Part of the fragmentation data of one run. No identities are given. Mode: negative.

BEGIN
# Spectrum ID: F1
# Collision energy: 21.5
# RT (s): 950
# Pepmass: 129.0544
56.9178,187
71.0858,999
84.9834,274
85.0282,623
93.9001,185
99.9248,303
129.0541,466
END

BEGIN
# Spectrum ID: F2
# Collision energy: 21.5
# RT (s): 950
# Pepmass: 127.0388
50.9035,273
83.0485,999
127.0386,540
END

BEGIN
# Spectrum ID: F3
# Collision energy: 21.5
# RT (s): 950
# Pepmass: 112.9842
68.9943,999
112.9842,106
END

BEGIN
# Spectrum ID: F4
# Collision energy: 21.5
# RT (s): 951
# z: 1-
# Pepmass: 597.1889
53.0200,25
59.0499,29
69.9056,25
84.9836,26
100.9324,161
112.9841,134
115.9194,410
158.9745,999
391.9337,28
END

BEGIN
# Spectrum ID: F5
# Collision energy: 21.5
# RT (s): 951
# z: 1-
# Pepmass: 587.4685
135.0879,14
343.9038,16
527.3953,18
543.4794,42
587.4684,999
END

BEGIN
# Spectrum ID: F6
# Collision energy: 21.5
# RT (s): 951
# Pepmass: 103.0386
57.0331,999
59.0486,234
69.9164,82
100.9245,203
103.0385,361
END

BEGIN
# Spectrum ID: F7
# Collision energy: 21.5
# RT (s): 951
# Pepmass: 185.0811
70.8941,427
125.0958,142
127.8882,89
139.8878,113
140.8987,640
141.0909,976
156.8939,999
185.0813,662
END

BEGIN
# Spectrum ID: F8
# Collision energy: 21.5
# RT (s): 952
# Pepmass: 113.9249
57.0328,23
59.0486,41
68.9942,999
69.9976,943
71.0851,85
89.0207,21
97.9298,97
113.9248,657
END

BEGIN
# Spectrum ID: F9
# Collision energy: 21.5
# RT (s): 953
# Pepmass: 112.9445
68.9942,999
END

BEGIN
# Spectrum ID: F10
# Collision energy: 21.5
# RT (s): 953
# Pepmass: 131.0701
85.0643,251
87.0436,943
99.9245,363
113.9249,999
129.0361,106
131.0703,702
END

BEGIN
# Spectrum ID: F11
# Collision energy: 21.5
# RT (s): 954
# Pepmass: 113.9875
59.0487,29
68.9943,999
69.9976,859
97.9298,72
113.9877,180
END

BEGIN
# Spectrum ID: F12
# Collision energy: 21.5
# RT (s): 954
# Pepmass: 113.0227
68.9942,999
END

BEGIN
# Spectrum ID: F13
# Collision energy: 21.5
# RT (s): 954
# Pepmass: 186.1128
111.9312,27
113.0245,24
125.0959,534
139.8887,29
141.9041,28
142.0937,31
142.8968,89
158.8921,101
169.0851,29
186.1126,999
END

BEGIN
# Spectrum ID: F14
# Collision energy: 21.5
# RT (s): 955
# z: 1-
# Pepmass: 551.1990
68.9942,116
112.9842,999
END

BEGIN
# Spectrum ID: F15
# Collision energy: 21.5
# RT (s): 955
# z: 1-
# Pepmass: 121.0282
60.9861,17
94.0285,37
121.0282,999
END

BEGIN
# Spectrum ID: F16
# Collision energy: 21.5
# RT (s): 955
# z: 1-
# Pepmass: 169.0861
71.0487,87
97.0643,65
115.8978,32
123.0803,35
125.0599,71
125.0958,999
139.9675,33
169.0861,416
END

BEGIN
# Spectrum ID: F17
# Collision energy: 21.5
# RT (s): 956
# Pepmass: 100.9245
50.9051,17
60.0747,17
70.0664,55
70.0707,116
100.9246,999
END

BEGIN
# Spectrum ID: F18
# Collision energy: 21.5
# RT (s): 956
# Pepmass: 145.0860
83.0487,79
99.0801,34
99.9244,54
100.9322,346
101.0593,56
101.9322,37
115.9194,999
116.9194,101
116.9272,45
145.0857,48
END

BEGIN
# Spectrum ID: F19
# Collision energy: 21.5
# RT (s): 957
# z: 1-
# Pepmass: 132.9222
100.9322,59
115.9194,999
116.9195,41
132.9222,175
END

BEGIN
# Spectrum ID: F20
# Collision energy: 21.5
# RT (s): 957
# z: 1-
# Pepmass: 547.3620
68.9942,86
112.9842,999
END

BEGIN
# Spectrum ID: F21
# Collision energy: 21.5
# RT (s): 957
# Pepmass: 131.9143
99.9242,76
100.9322,67
115.9193,999
END

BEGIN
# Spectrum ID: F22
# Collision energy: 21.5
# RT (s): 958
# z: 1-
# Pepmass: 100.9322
99.9244,358
100.9246,364
100.9322,999
100.9626,8
101.0231,12
END

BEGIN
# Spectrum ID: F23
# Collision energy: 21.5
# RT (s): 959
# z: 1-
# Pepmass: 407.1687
68.9939,66
112.9841,999
236.1990,69
301.7621,59
313.9702,61
END

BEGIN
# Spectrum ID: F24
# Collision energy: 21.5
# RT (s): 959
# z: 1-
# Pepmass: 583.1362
100.9322,176
115.9195,587
144.9224,999
226.2192,105
248.9647,115
END

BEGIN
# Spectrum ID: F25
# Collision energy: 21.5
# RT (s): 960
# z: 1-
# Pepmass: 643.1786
100.9323,220
115.9194,447
158.9744,999
303.8919,42
339.3638,49
END

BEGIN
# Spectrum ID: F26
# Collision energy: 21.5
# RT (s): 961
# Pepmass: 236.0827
91.9299,288
103.9186,346
145.9291,125
174.0090,290
176.0240,884
178.0399,999
190.9273,231
203.9409,121
204.9395,135
236.0837,267
END

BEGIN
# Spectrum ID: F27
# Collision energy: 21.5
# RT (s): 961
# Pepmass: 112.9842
68.9942,999
112.9842,83
END

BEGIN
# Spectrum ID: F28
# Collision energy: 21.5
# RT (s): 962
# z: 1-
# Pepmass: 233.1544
79.0277,7
83.0486,12
134.9109,7
188.9424,17
200.9406,11
211.8732,8
220.8531,8
233.1541,999
END

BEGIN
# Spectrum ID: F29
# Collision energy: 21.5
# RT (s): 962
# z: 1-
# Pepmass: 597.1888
100.9321,194
112.9844,142
115.9194,398
158.9744,999
161.9284,29
325.9914,31
389.1244,34
END

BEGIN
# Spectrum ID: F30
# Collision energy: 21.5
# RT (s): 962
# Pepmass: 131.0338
69.0331,84
85.0645,180
87.0436,451
98.9378,99
99.9243,320
113.0228,78
113.9249,999
131.0335,227
END

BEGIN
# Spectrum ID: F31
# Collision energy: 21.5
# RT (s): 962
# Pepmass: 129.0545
84.9835,355
85.0278,999
99.9243,894
101.0226,558
129.0544,543
END

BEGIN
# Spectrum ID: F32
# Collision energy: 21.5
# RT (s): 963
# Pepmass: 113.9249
59.0487,27
68.9943,591
69.9976,574
86.8841,13
97.9299,108
113.9249,999
END

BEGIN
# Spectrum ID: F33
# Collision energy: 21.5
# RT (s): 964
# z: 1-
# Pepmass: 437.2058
68.9944,71
71.0203,203
112.9842,999
138.8311,42
175.2213,41
END

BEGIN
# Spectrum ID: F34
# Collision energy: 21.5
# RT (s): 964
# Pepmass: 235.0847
90.9321,523
102.9320,196
106.9273,244
128.9842,314
145.0159,999
146.9586,648
159.8826,157
173.0112,259
178.0398,192
202.9393,289
END

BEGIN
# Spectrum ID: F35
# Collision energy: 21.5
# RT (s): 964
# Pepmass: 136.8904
86.8875,38
92.0254,39
93.0328,233
136.8905,999
END

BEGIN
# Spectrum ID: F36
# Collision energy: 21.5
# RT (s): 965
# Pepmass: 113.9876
57.0331,29
59.0485,23
68.9942,999
69.9976,813
97.9298,174
113.9876,171
END

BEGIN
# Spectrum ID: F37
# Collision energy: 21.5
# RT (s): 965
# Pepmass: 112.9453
68.9942,999
END

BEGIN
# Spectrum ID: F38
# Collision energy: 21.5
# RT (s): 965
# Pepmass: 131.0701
85.0645,184
87.0438,429
99.9244,481
113.0237,77
113.9249,999
131.0702,448
END

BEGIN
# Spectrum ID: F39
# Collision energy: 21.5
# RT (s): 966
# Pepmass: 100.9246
83.9292,17
100.9246,999
END

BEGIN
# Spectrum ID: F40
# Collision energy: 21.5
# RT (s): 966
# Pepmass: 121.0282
70.8865,60
70.8907,38
94.0284,40
121.0282,999
END

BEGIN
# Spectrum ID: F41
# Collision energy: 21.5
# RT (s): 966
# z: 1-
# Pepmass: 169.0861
71.0487,70
78.0961,28
84.9125,29
97.0639,52
125.0593,85
125.0959,999
139.0205,37
157.8903,31
169.0860,379
END

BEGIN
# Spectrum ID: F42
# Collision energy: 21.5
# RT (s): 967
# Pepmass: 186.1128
62.9577,38
69.0531,378
69.0574,295
125.0959,643
127.8879,52
139.8878,45
141.9039,54
142.8971,156
158.8921,249
186.1127,999
END

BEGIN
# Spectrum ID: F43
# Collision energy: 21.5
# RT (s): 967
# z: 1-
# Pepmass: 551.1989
68.9942,135
112.9842,999
113.8467,22
248.8548,21
515.4381,26
END

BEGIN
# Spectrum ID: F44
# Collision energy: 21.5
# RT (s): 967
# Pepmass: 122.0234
60.0428,52
79.8738,61
94.0284,383
105.0491,55
122.0232,999
END

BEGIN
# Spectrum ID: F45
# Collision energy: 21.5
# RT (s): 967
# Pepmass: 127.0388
51.0760,94
56.9674,98
70.0690,999
83.0487,211
98.8574,100
127.0385,137
END

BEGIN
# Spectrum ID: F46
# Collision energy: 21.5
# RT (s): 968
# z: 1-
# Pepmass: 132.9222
100.9322,72
115.9194,999
116.9196,50
132.9222,194
END

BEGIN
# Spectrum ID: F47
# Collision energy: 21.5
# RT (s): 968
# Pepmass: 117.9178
70.9285,79
70.9321,23
99.9244,999
100.9246,177
101.9229,48
117.9178,424
END

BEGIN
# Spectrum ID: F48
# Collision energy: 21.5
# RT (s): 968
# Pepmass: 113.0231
68.9943,999
END

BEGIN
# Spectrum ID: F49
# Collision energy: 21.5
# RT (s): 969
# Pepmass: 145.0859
83.0488,55
99.9244,77
100.9322,516
101.0593,50
101.9322,49
115.9194,999
116.9193,92
116.9271,39
145.0858,38
END

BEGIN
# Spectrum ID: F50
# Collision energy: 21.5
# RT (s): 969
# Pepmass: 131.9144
99.9243,78
100.9323,49
115.9194,999
END

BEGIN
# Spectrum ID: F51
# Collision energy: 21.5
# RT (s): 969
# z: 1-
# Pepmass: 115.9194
99.9243,113
115.9194,999
END

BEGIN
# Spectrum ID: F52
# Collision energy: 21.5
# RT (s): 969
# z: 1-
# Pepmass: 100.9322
57.0331,6
100.9322,999
END

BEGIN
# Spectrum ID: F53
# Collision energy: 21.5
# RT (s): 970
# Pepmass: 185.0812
125.0958,247
137.0732,85
140.8989,691
141.0909,865
156.8941,999
168.8308,79
185.0813,693
END

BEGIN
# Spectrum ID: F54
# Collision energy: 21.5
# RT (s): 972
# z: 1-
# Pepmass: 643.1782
100.9321,170
103.9410,47
115.9194,345
129.1045,49
158.9745,999
159.8364,60
387.4107,66
459.2764,61
END

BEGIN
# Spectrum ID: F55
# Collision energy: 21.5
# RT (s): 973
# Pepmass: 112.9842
68.9943,999
112.9842,93
END

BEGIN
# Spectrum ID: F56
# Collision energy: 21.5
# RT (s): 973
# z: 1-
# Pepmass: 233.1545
83.0486,16
104.1323,8
114.9965,8
119.9945,9
127.8260,10
159.0647,10
188.9420,34
233.1541,999
END

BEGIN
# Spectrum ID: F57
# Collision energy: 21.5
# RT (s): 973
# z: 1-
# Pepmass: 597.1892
53.0071,35
90.9710,34
100.9321,179
112.9843,143
115.9194,442
158.9745,999
167.1118,35
273.1505,49
348.4118,37
550.5205,46
END

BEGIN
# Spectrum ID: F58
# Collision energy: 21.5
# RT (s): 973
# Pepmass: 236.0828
91.9299,215
103.9185,229
107.9246,86
174.0080,247
176.0241,555
178.0403,999
181.0777,85
204.7652,75
236.0828,248
END

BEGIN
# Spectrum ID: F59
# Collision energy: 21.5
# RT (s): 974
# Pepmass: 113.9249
59.0488,33
68.9943,999
69.9976,855
97.9300,62
113.9249,573
END

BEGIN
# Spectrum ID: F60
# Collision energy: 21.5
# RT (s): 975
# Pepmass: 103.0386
57.0331,999
59.0487,196
74.9733,61
100.9245,143
103.0387,330
END

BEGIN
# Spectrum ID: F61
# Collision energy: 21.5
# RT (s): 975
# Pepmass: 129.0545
84.9835,506
85.0280,999
99.9240,322
101.0229,220
107.9415,185
129.0541,216
END

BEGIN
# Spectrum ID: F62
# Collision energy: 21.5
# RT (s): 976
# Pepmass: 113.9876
57.0332,24
59.0486,27
68.9942,999
69.9976,788
97.9299,52
113.9875,191
END

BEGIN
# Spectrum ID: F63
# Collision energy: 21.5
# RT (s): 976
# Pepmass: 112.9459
68.9942,999
END

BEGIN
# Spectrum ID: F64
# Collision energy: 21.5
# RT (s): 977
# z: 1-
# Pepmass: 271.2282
69.9070,38
271.2277,999
END

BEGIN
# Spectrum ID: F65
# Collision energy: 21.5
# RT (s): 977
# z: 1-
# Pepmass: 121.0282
70.8884,104
94.0285,29
113.8644,22
121.0282,999
END

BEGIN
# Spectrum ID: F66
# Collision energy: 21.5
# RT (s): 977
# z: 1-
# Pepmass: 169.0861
71.0486,92
97.0642,53
123.0803,46
125.0592,79
125.0958,999
169.0859,360
END

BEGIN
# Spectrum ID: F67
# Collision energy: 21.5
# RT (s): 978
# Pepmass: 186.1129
70.8919,90
70.8962,70
125.0959,647
142.8965,69
158.8919,88
169.0853,31
186.1126,999
END

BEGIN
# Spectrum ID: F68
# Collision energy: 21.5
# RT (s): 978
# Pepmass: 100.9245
99.9243,350
100.9246,380
100.9322,999
101.0230,23
END

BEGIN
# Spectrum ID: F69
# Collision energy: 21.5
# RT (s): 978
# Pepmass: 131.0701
59.0253,147
75.9483,178
82.8801,165
85.0643,489
87.0438,999
99.9244,486
113.0230,202
113.9247,801
131.0702,805
END

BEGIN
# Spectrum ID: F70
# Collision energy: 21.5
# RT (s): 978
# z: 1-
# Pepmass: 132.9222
100.9325,49
115.9194,999
116.9196,42
132.9222,191
END

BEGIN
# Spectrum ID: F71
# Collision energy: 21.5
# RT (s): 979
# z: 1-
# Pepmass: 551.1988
68.9942,109
70.0683,109
70.0726,74
112.9842,999
206.9416,23
290.0465,20
294.2277,20
423.8256,20
END

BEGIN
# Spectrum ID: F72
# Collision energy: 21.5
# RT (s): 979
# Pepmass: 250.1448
51.9426,22
71.0883,91
123.9442,24
134.9863,67
204.9804,28
250.1448,999
END

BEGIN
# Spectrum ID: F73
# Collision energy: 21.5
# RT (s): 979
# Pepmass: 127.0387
55.8511,108
61.3337,106
63.3869,106
70.1783,175
70.1823,999
82.6463,115
83.0488,339
84.8379,119
103.3615,127
127.0392,189
END

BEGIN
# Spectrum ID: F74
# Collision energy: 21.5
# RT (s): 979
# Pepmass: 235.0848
55.9263,132
55.9487,139
90.9320,499
106.9272,285
114.0275,149
145.0155,999
146.9584,638
173.0116,271
178.0400,304
190.0751,158
END

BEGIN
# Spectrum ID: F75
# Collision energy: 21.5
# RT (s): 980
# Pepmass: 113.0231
68.9942,999
END

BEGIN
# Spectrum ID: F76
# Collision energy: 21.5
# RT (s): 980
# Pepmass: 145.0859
83.0487,89
99.0799,53
99.9243,66
100.9322,332
101.0594,134
101.9324,40
115.9194,999
116.9194,117
116.9272,48
145.0856,66
END

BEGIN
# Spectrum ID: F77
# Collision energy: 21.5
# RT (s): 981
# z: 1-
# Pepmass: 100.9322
98.0890,12
100.9322,999
END

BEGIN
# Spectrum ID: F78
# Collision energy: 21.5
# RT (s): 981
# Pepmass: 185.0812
123.0797,69
125.0957,268
134.9617,70
138.8894,101
140.8988,480
141.0909,999
156.8934,632
164.0764,112
172.1610,73
185.0812,754
END

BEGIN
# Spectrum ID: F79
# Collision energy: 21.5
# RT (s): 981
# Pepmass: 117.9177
54.9458,23
99.9243,999
100.9246,99
101.9225,39
117.9178,332
END

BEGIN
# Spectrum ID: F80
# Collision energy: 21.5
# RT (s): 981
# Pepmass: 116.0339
73.0280,86
98.0232,44
99.9244,999
100.9247,38
END

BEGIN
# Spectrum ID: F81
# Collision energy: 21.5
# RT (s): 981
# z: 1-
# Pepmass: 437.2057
68.9943,117
72.0804,59
112.9843,999
330.8089,53
END

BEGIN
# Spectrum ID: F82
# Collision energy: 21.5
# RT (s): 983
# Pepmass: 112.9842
68.9942,999
70.1965,22
112.9842,95
END

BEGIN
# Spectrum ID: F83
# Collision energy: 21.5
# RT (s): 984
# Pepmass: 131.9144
99.9246,100
100.9322,44
115.9193,999
116.9271,20
END

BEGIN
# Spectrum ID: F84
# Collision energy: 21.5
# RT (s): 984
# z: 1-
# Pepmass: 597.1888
100.9321,173
112.9842,111
115.9195,426
158.9745,999
302.2171,32
582.3166,41
END

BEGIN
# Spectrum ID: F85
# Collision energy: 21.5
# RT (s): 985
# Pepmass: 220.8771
68.9554,999
144.8968,92
159.8837,241
160.8925,257
177.1277,39
188.8869,401
189.8886,56
END

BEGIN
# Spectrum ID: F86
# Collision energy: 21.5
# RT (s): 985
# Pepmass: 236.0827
91.9298,205
103.9188,280
107.9250,137
145.9296,158
156.8680,98
174.0089,350
176.0244,867
178.0399,999
236.0828,222
END

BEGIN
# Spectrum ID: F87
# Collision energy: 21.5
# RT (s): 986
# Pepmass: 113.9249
59.0485,36
68.9942,999
69.9976,772
97.9300,62
113.9249,666
END

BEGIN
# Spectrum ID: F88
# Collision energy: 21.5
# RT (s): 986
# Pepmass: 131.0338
85.0644,405
87.0438,970
99.9243,432
113.9248,999
131.0338,367
END

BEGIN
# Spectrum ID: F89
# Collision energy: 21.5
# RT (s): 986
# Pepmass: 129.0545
57.0329,261
84.9835,999
85.0280,908
99.9242,568
101.0230,383
129.0544,339
END

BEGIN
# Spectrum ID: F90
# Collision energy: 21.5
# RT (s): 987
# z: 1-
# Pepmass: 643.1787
82.9924,72
100.9321,322
115.9193,510
146.9283,83
158.9745,999
380.2348,92
599.7323,104
635.3992,106
END

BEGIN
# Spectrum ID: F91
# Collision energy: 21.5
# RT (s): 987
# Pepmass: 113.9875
68.9942,999
69.9976,878
97.9297,89
113.9875,161
END

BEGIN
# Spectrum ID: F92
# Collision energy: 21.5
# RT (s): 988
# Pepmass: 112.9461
68.9942,999
END

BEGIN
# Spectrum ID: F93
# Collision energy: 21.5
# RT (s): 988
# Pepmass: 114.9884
68.9942,517
71.0490,45
97.9298,125
99.9243,999
114.9885,55
END

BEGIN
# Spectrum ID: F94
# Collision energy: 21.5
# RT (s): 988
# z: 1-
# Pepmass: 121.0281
87.0059,17
94.0280,40
121.0281,999
END

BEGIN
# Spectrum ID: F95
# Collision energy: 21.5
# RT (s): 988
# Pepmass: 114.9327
59.0123,27
68.9942,379
97.9297,120
99.9243,564
114.9327,999
END

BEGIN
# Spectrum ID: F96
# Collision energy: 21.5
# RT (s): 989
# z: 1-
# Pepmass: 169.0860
61.9938,43
71.0486,76
97.0644,78
123.0798,79
125.0596,78
125.0959,999
141.0910,47
146.1638,40
169.0860,569
END

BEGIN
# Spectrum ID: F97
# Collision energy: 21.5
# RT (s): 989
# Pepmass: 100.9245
99.9243,345
100.8977,7
100.9246,368
100.9322,999
101.0231,9
END

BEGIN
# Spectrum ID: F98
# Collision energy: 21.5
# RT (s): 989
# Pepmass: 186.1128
70.0507,23
125.0959,565
127.8883,32
139.8878,46
141.9038,43
142.8970,97
143.1072,24
158.8920,184
169.0860,42
186.1126,999
END

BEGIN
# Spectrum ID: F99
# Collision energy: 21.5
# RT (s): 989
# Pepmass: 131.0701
67.8926,83
70.0109,999
85.0643,265
87.0437,563
99.9244,446
103.8931,89
113.9247,847
131.0696,548
END

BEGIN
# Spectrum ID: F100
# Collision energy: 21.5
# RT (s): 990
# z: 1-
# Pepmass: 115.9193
99.9243,112
115.9193,999
END

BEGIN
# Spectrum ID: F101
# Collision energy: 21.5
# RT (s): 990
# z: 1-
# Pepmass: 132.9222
100.9322,55
115.9193,999
116.9194,53
132.9222,175
END

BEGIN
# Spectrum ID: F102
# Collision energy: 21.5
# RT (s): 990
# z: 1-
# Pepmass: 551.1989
68.9942,85
112.9842,999
END

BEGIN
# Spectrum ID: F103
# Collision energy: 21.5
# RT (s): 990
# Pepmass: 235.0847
87.9236,150
90.9319,507
102.9320,323
103.9184,283
105.9349,211
128.9842,360
145.0157,999
146.9584,757
154.8086,177
202.9387,332
END

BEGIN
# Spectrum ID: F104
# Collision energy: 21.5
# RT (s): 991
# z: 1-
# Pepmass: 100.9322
79.0941,6
83.9296,5
87.0262,7
87.8719,5
100.9321,999
END

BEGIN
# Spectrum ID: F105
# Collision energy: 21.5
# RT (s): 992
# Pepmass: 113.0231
68.9942,999
END

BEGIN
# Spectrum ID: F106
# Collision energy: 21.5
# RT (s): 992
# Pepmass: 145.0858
83.0488,60
99.0801,35
99.9241,45
100.9322,485
101.0593,68
101.9323,44
115.9193,999
116.9193,100
116.9271,28
145.0860,57
END

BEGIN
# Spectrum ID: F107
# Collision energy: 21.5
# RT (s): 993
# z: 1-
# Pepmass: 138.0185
108.0203,90
138.0184,999
END

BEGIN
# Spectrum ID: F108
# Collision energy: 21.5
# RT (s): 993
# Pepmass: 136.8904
75.8818,24
93.0333,123
136.8905,999
END

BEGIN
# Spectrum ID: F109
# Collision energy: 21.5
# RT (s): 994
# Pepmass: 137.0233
93.0332,863
108.0203,185
137.0232,999
END

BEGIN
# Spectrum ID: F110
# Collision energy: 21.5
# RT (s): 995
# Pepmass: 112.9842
68.9942,999
112.9842,100
END

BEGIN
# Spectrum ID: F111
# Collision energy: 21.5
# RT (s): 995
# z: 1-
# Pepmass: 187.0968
59.0123,22
115.9192,37
125.0958,495
126.0991,31
142.8971,101
143.8976,139
158.8921,176
159.8929,256
169.0855,27
187.0968,999
END

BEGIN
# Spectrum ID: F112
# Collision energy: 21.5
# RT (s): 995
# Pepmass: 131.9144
99.9244,77
100.9321,64
115.9193,999
END

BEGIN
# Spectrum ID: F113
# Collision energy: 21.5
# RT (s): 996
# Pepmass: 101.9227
57.0330,45
99.9243,999
101.9227,700
END

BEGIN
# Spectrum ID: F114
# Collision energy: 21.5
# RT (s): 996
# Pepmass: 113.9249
57.0328,22
59.0487,21
68.9942,818
69.9976,682
97.9297,126
113.9249,999
END

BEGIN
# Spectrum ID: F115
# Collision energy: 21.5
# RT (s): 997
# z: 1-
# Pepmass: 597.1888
100.9321,160
112.9841,118
115.9194,471
118.0397,27
158.9745,999
266.0256,30
288.2875,27
539.7913,35
END

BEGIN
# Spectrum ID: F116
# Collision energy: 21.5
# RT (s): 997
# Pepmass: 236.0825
91.9298,345
103.9189,281
107.9249,110
133.9774,113
145.9290,177
174.0087,200
176.0244,878
178.0402,999
181.0913,107
236.0849,148
END

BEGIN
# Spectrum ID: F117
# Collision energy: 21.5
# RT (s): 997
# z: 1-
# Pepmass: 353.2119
54.3817,38
71.1943,48
71.1989,105
71.2023,70
71.7321,36
83.7574,35
106.9077,29
228.9834,31
273.6226,36
353.2123,999
END

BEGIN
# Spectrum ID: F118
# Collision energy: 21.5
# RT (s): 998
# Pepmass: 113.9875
57.0331,32
59.0489,30
68.9942,999
69.9976,955
97.9297,125
113.9876,234
END

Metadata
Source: Solanum lycopersicum
Instrument: Thermo Q Exactive Plus Orbitrap
Preparation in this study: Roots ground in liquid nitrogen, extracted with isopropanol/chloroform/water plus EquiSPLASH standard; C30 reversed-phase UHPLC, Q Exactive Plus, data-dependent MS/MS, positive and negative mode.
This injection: treatment: hypoxia (48 h waterlogging); strain: Moneymaker; method: C30 reversed phase, negative mode; extract: isopropanol/chloroform/methanol lipid extraction; material: roots
Title: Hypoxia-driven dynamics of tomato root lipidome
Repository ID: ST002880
